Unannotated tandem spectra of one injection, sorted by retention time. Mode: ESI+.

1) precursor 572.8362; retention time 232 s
mz,intensity
89.063,25
133.087,100
144.076,25
177.114,34
277.097,18
305.161,20
349.185,15
361.185,23
393.207,37
405.215,17
437.236,42
449.238,19
481.259,40
482.275,24
493.259,41
525.291,49
526.295,16
537.288,48
550.287,20
550.785,17
569.314,39
570.317,15

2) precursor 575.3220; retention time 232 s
mz,intensity
87.044,1
89.061,15
101.061,2
102.068,2
133.088,17
145.087,3
177.114,6
305.155,1
393.209,3
437.238,3
481.257,3
482.272,1
493.260,2
525.286,4
537.289,1
550.795,1
569.317,2
572.307,20
572.807,12
573.308,6
573.811,1
575.316,100

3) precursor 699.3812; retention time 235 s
mz,intensity
89.061,3
133.086,7
177.115,3
217.107,2
261.134,2
305.158,3
349.182,3
393.207,4
437.235,5
481.268,4
525.292,4
569.313,2
643.339,2
696.368,28
696.869,26
697.375,35
697.878,22
699.377,100

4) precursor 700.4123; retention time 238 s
mz,intensity
87.045,15
89.062,73
90.066,15
111.046,24
133.087,100
177.114,82
221.137,15
375.203,18
393.216,15
481.261,18
482.270,15
525.293,18
644.012,28
696.872,31
697.369,42
697.875,49
698.382,17

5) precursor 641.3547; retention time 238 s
mz,intensity
89.061,3
133.088,5
144.080,2
217.105,2
481.256,2
525.297,2
569.306,4
602.026,4
603.028,2
638.341,12
638.849,6
639.345,4
641.354,100

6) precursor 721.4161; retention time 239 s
mz,intensity
89.061,75
133.086,100
177.113,48
327.203,13
437.234,14
481.260,17
718.379,55
718.888,38
719.386,53

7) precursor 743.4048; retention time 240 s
mz,intensity
89.062,17
133.086,18
137.057,3
173.078,3
177.112,14
261.131,3
305.159,4
393.211,5
438.237,3
481.264,5
525.276,3
622.035,3
740.396,34
740.895,20
741.398,21
741.899,13
743.402,100

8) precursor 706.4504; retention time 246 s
mz,intensity
133.086,2
177.114,1
393.209,1
644.001,1
706.452,100

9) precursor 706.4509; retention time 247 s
mz,intensity
89.063,3
133.088,4
644.008,5
706.454,100

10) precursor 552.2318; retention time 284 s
mz,intensity
107.086,6
135.117,5
147.118,7
175.119,8
395.225,46
396.225,6
399.110,5
413.236,100
414.243,25
415.241,8
429.232,11
431.246,42
432.249,9
447.242,12
493.193,66
494.199,18
511.205,77
512.208,20
513.206,7
527.209,5
549.402,49
550.407,12

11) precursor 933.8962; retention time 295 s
mz,intensity
86.098,12
116.072,67
136.075,19
143.117,7
147.113,9
187.144,17
189.088,8
192.105,6
193.095,7
229.154,34
237.124,100
238.128,17
260.200,5
265.120,12
266.121,4
286.100,5
352.155,4
901.364,5
930.141,4

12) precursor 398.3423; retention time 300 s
mz,intensity
115.960,1
398.342,100

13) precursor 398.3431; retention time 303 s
mz,intensity
133.972,4
398.343,100

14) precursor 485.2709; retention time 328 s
mz,intensity
103.040,5
162.112,100
163.115,15
324.170,5
342.174,5
413.306,10
426.196,18
427.197,9
427.319,8
463.215,6
465.248,5
471.313,12

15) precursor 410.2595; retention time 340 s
mz,intensity
145.099,69
147.116,42
193.125,44
199.148,49
215.179,38
309.262,80
337.254,45
355.265,100
356.273,58
392.253,58

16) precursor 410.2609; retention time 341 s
mz,intensity
145.099,45
215.178,45
309.262,100
337.250,53
355.261,40

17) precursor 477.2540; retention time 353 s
mz,intensity
395.228,7
413.235,22
414.235,9
431.248,67
432.249,21
449.259,100
450.265,36
451.262,5
467.271,16
468.274,5

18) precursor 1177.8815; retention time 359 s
mz,intensity
339.269,5
357.280,100
358.283,25
375.291,16
785.592,11
786.596,6

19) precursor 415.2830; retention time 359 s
mz,intensity
133.103,7
135.120,10
147.119,11
159.120,10
161.133,9
175.149,6
195.140,9
201.166,7
211.150,8
215.181,9
221.155,6
229.196,7
247.170,8
261.184,6
275.197,6
337.253,9
355.267,16
356.268,7
357.278,56
358.283,20
413.266,67
415.281,100

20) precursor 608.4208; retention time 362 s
mz,intensity
147.117,5
149.134,5
163.151,5
215.181,4
221.151,6
243.214,5
247.167,7
275.207,8
357.280,100
358.284,41
403.272,5
411.263,6
411.771,6
413.239,9
429.232,8
431.247,26
432.248,8
447.243,34
449.259,54
450.263,18
467.271,13
468.274,5

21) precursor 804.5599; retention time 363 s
mz,intensity
357.280,16
413.268,53
414.271,11
415.283,100
416.286,15
433.293,13

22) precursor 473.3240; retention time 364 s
mz,intensity
413.237,9
415.286,7
429.225,7
431.246,12
433.292,6
448.239,5
449.254,18
471.309,26
473.324,100

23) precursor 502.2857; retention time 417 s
mz,intensity
124.040,6
397.243,10
398.245,5
415.253,33
416.257,12
433.262,77
434.266,21
451.275,100
452.275,26
453.275,8

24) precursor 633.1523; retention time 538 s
mz,intensity
355.068,5
356.072,6
357.073,5
633.149,100

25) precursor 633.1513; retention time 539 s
mz,intensity
346.786,6
355.072,5
357.070,16
633.151,100

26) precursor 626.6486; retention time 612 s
mz,intensity
190.903,13
476.994,5
477.987,5
478.993,7
541.010,21
542.010,5
559.023,5
622.030,5
623.033,100
624.034,73
625.035,6

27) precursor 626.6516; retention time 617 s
mz,intensity
190.903,12
331.949,5
393.969,5
394.974,4
414.975,5
477.986,5
478.989,7
541.011,20
542.012,8
623.031,100
624.033,80
625.038,10

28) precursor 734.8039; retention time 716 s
mz,intensity
156.988,6
158.965,32
226.952,100
294.938,10
362.925,9
430.914,5

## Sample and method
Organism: Homo sapiens
MS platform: impact
Clinical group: ulcerative colitis
Treatment: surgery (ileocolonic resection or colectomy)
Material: feces
Study: SEED Grants - IBD Fecal
MassIVE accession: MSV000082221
